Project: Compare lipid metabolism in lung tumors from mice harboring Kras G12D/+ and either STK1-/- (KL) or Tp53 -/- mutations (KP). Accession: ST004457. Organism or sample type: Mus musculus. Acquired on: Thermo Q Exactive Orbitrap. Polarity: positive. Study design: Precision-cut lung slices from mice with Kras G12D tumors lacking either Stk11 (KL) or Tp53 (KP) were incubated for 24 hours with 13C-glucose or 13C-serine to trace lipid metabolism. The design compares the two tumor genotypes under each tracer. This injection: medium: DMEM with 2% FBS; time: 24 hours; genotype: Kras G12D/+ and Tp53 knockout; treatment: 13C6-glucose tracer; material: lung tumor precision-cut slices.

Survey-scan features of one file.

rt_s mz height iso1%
771 1576.226 3.2e6 100
771 592.566 1.8e6 39
771 574.555 1.6e6 44
771 799.653 1.3e6 -
771 800.656 1.3e6 -
771 628.603 9.2e5 -
771 818.566 8.3e5 71
771 1608.248 6.1e5 -
772 769.622 5.2e6 -
772 1599.279 3.1e6 107
772 1557.232 2.2e6 94
772 844.652 2.2e6 -
772 805.676 1.3e6 -
772 758.606 1.3e6 75
772 716.559 3.9e6 42
772 849.625 1.0e6 -
773 1622.331 2.4e6 106
773 946.719 1.9e6 78
773 708.557 1.4e6 -
773 1607.246 6.9e5 -
773 808.697 6.9e5 -
773 1609.253 5.8e5 -
774 821.701 1.0e6 58
774 871.625 7.4e5 -
774 860.614 5.9e5 -
774 941.699 1.9e6 67
774 827.722 6.4e5 -
775 1339.883 3.3e6 -
775 889.700 1.7e6 64
775 818.691 1.4e6 72
775 783.601 1.3e6 51
775 820.584 7.1e5 -
776 567.498 1.7e6 -
776 875.710 9.2e5 66
776 912.802 7.5e5 82
776 984.774 7.3e5 -
777 972.735 3.7e6 60
777 1340.886 2.2e6 49
777 975.740 1.1e6 74
777 570.508 7.0e5 -
777 592.490 6.9e5 -
777 828.744 6.2e5 -
777 954.724 5.9e5 -
777 834.712 2.9e6 53
777 589.480 2.5e6 42
777 600.571 2.3e6 42
777 828.692 2.2e6 56
777 678.603 2.1e6 -
777 862.632 2.1e6 53
777 666.639 1.1e6 -
777 568.502 9.2e5 -
777 866.714 7.0e5 -
777 703.657 6.0e5 -
778 925.725 5.3e6 61
778 618.582 3.2e6 45
778 760.621 1.0e6 64
778 826.632 8.1e5 -
778 612.592 6.9e5 -
779 772.585 5.6e6 48
779 696.613 4.1e6 54
779 641.514 3.8e6 39
779 644.524 3.2e6 41
779 626.513 1.4e6 54
779 520.472 1.2e6 37
779 531.462 1.1e6 -
779 776.598 9.0e5 56
779 679.606 7.5e5 -
779 559.493 5.9e5 -
779 663.496 2.5e6 49
779 623.503 2.0e6 46
779 616.530 1.2e6 47
780 812.543 2.3e6 -
780 562.556 1.4e6 44
780 934.786 6.2e5 -
780 590.514 6.0e5 -
780 666.505 2.2e6 51
780 775.594 2.1e6 -
780 902.759 1.6e6 55
780 812.617 1.0e6 -
780 914.664 6.6e5 -
780 756.552 6.0e5 -
781 836.614 1.6e6 60
781 580.566 1.2e6 -
781 917.673 6.2e5 62
781 840.709 1.8e6 -
781 860.804 7.5e5 -
782 797.715 7.5e5 -
783 888.648 9.6e5 -
783 848.652 8.0e5 -
783 829.680 7.4e5 -
783 796.739 6.0e5 -
783 758.222 6.7e6 70
783 776.616 3.5e6 44
783 673.591 2.1e6 52
783 804.591 1.2e6 56
784 799.721 5.8e5 -
784 642.506 4.4e6 40
784 695.573 3.6e6 48
784 846.621 2.6e6 66
784 756.591 1.3e6 44
784 765.679 7.9e5 -
784 658.480 7.5e5 -
785 822.601 5.3e6 51
785 602.513 5.3e6 37
785 798.637 2.8e6 41
785 864.707 2.8e6 -
785 872.637 2.2e6 55
785 655.469 9.1e5 -
785 764.606 8.1e5 -
785 756.636 6.2e5 -
785 821.742 5.8e5 -
785 767.686 2.3e6 46
785 667.530 1.0e6 -
786 864.648 5.2e6 53
786 666.579 4.3e6 37
786 1277.354 3.3e6 96
786 1276.354 2.4e6 -
786 851.710 1.3e6 -
786 978.849 6.6e5 -
787 798.601 2.2e6 47
787 867.658 2.1e6 59
787 865.711 1.8e6 -
787 572.525 1.3e6 39
787 689.511 1.2e6 60
787 884.801 1.0e6 -
787 1281.350 1.0e6 -
787 540.498 9.1e5 -
787 621.577 7.9e5 62
787 623.584 7.5e5 -
787 619.570 7.4e5 -
787 962.911 6.2e5 -
787 687.566 6.7e6 45
787 867.717 4.7e6 -
787 537.488 2.6e6 30
787 596.524 2.1e6 43
787 820.739 1.0e6 -
787 869.724 1.0e6 -
788 618.506 4.4e6 44
788 593.514 2.8e6 39
788 768.589 1.7e6 -
788 692.522 7.6e5 -
788 846.668 7.6e5 76
788 631.470 7.5e5 62
788 960.776 6.5e5 -
788 857.711 1.5e6 52
788 849.763 1.2e6 -
788 1193.826 9.6e5 -
788 1123.777 8.6e5 38
788 706.576 7.3e5 -
788 854.708 6.9e5 -
788 1073.898 6.0e5 -
789 822.637 3.9e6 59
789 843.658 3.2e6 55
789 868.721 2.9e6 -
789 1279.353 2.4e6 66
789 803.635 1.8e6 -
789 813.547 1.2e6 -
789 770.650 6.2e5 -
789 1177.829 6.2e5 83
789 882.791 4.4e6 -
789 1282.350 7.0e5 -
789 822.716 6.6e5 -
790 1122.773 1.2e6 -
790 884.770 7.0e5 -
790 852.712 7.0e5 -
790 802.632 4.2e6 -
790 805.643 1.4e6 -
790 836.543 1.1e6 -
790 774.626 1.1e6 -
790 788.544 1.0e6 -
790 885.804 8.8e5 -
790 872.616 8.6e5 -
790 722.629 7.9e5 -
790 807.665 7.8e5 -
790 804.639 7.0e5 -
790 941.734 6.6e5 -
790 974.750 6.0e5 -
791 883.794 3.0e6 -
791 751.631 2.7e6 47
791 696.613 1.2e6 49
791 986.789 6.5e5 -
791 823.717 6.1e5 -
791 647.543 1.1e6 -
791 974.808 6.9e5 -
792 783.599 3.0e6 -
792 960.735 7.0e5 93
792 643.529 3.1e6 45
792 914.663 1.3e6 56
792 802.573 1.2e6 42
792 620.597 1.1e6 57
792 829.668 7.2e5 -
792 917.673 6.4e5 -
793 646.539 2.6e6 -
793 698.630 9.2e5 -
793 827.663 2.5e6 -
793 625.519 1.8e6 43
793 665.511 1.7e6 53
793 926.781 1.6e6 61
793 668.521 1.4e6 -
793 784.604 1.3e6 52
793 628.529 1.3e6 -
793 587.549 8.9e5 -
793 806.761 7.6e5 -
793 762.528 6.6e5 -
794 848.616 5.3e6 47
794 698.255 4.4e6 61
794 917.699 4.4e6 58
794 938.792 2.0e6 61
794 710.572 1.8e6 52
794 608.527 1.7e6 60
794 722.681 1.5e6 -
794 626.572 1.5e6 44
794 806.646 1.4e6 52
794 713.582 1.4e6 54
794 877.725 1.2e6 -
794 604.602 1.1e6 -
794 879.744 9.5e5 -
794 702.588 8.8e5 46
794 796.708 7.8e5 -
794 894.736 6.8e5 -
794 666.545 6.8e5 -
794 792.691 5.5e6 -
794 772.675 4.3e6 46
794 766.655 2.1e6 44
794 1136.803 9.8e5 89
794 567.528 7.4e5 -
794 761.579 6.2e5 -
794 707.541 6.1e5 -
795 602.565 6.2e5 -
795 641.511 2.4e6 54
795 563.503 1.1e6 -
795 644.521 1.0e6 41
795 1074.773 9.0e5 -
795 622.614 9.0e5 45
795 582.582 7.7e5 -
796 732.591 5.2e6 49
796 890.663 5.0e6 50
796 893.674 3.1e6 66
796 619.529 2.9e6 44
796 622.540 1.4e6 43
796 775.669 1.3e6 60
796 828.666 1.3e6 -
796 777.648 1.2e6 -
796 540.535 9.2e5 -
796 716.603 8.8e5 -
796 967.714 8.6e5 -
796 723.684 7.8e5 -
796 979.846 7.3e5 -
796 804.590 6.5e6 53
796 604.529 4.6e6 32
796 782.606 2.9e6 51
796 689.582 2.0e6 45
796 719.613 1.6e6 24
796 616.530 1.5e6 45
796 598.540 1.3e6 40
796 735.599 1.2e6 -
796 632.597 1.2e6 47
796 898.653 8.4e5 -
796 682.634 8.1e5 -
796 614.587 8.0e5 -
796 745.622 8.0e5 -
796 940.798 5.8e5 -
797 686.572 3.3e6 48
797 785.617 2.0e6 42
797 718.610 1.8e6 -
797 795.694 8.6e5 -
797 832.663 6.9e5 -
797 846.637 6.2e5 -
798 839.683 8.3e5 -
798 778.650 6.2e5 -
798 908.828 5.9e5 -
799 798.691 6.8e6 55
799 850.668 1.6e6 -
799 797.701 1.3e6 -
799 799.711 1.0e6 58
799 803.721 6.7e5 -
799 818.702 6.5e6 -
799 771.638 6.1e6 56
799 630.618 1.8e6 46
799 648.629 1.5e6 -
799 792.669 1.5e6 33
799 793.688 1.2e6 -
799 1574.329 9.8e5 55
799 873.688 8.2e5 -
799 964.780 6.0e5 -
800 748.586 2.0e6 36
801 819.703 5.6e6 -
801 1600.345 3.3e6 86
801 821.733 8.7e5 -
801 926.760 7.9e5 78
801 846.704 6.1e5 -
801 823.717 1.3e6 72
801 851.670 1.1e6 -
801 831.744 7.5e5 -
802 821.710 2.0e6 -
802 851.641 1.8e6 61
802 829.736 8.1e5 -
802 509.493 6.0e5 -
802 820.708 2.0e6 -
802 782.596 1.2e6 -
802 1635.418 8.6e5 112
803 756.589 2.5e6 49
803 825.724 2.0e6 53
803 1594.271 8.6e5 -
803 799.640 7.0e5 -
803 824.614 2.7e6 65
803 848.652 1.7e6 72
803 846.728 8.6e5 -
803 828.736 6.5e5 -
804 794.645 2.8e6 -
804 798.638 1.1e6 -
804 827.628 6.4e5 -
805 929.834 9.1e5 -
805 793.643 4.4e6 -
805 869.673 3.7e6 55
805 867.667 2.6e6 56
805 860.758 1.5e6 -
805 795.647 1.4e6 -
805 789.621 9.2e5 -
806 626.635 2.4e6 -
806 608.625 2.2e6 -
806 852.745 6.3e5 -
806 967.749 6.2e5 90
806 848.672 6.1e5 -
807 869.849 4.3e6 -
807 806.608 2.3e6 57
807 649.623 1.7e6 44
807 913.843 1.2e6 -
807 783.609 1.2e6 -
807 909.832 1.2e6 58
807 915.850 1.1e6 -
807 612.627 1.1e6 -
807 917.859 6.5e5 -
807 866.663 5.6e6 -
807 866.839 4.9e6 -
807 871.856 3.8e6 66
807 875.870 3.3e6 67
807 597.577 2.2e6 51
807 879.882 2.0e6 -
807 891.810 1.5e6 -
807 648.555 8.6e5 55
807 777.610 6.8e5 -
807 893.818 6.2e5 -
807 905.758 6.1e5 64
807 802.660 6.0e5 -
808 594.506 3.4e6 43
808 774.601 3.3e6 45
808 570.567 3.0e6 58
808 607.611 2.1e6 55
808 874.724 1.5e6 55
808 595.571 1.3e6 -
808 615.637 1.3e6 -
808 881.890 1.2e6 54
808 582.607 1.0e6 -
808 594.567 8.8e5 -
808 958.785 7.9e5 -
808 617.644 7.9e5 -
808 1163.013 7.3e5 -
808 1046.817 6.6e5 -
808 867.842 6.1e6 -
808 564.547 5.7e6 35
808 880.775 5.4e6 59
808 566.553 4.9e6 46
808 574.580 4.2e6 49
808 568.560 4.1e6 37
808 572.574 3.6e6 55
808 908.769 3.6e6 69
808 569.514 3.3e6 46
808 578.594 3.0e6 45
808 560.533 2.6e6 -
808 601.591 2.6e6 -
808 599.584 2.6e6 46
808 563.543 2.5e6 -
808 611.624 2.5e6 -
808 888.801 2.1e6 74
808 605.604 2.1e6 41
808 561.537 2.0e6 -
808 613.631 1.8e6 46
808 603.598 1.5e6 59
808 558.527 1.5e6 -
808 610.621 1.5e6 -
808 871.714 1.2e6 73
808 932.807 1.1e6 -
808 596.574 1.1e6 -
808 792.567 9.1e5 -
808 895.817 6.4e5 -
808 758.605 6.0e5 -
809 576.587 3.5e6 46
809 562.540 3.5e6 -
809 877.876 2.6e6 63
809 572.524 2.2e6 39
809 609.618 2.1e6 -
809 880.885 1.3e6 -
809 911.840 1.2e6 68
809 559.530 1.2e6 -
809 607.469 1.0e6 -
809 892.814 1.0e6 -
809 593.564 9.8e5 -
809 885.903 7.6e5 71
809 977.800 6.5e5 -
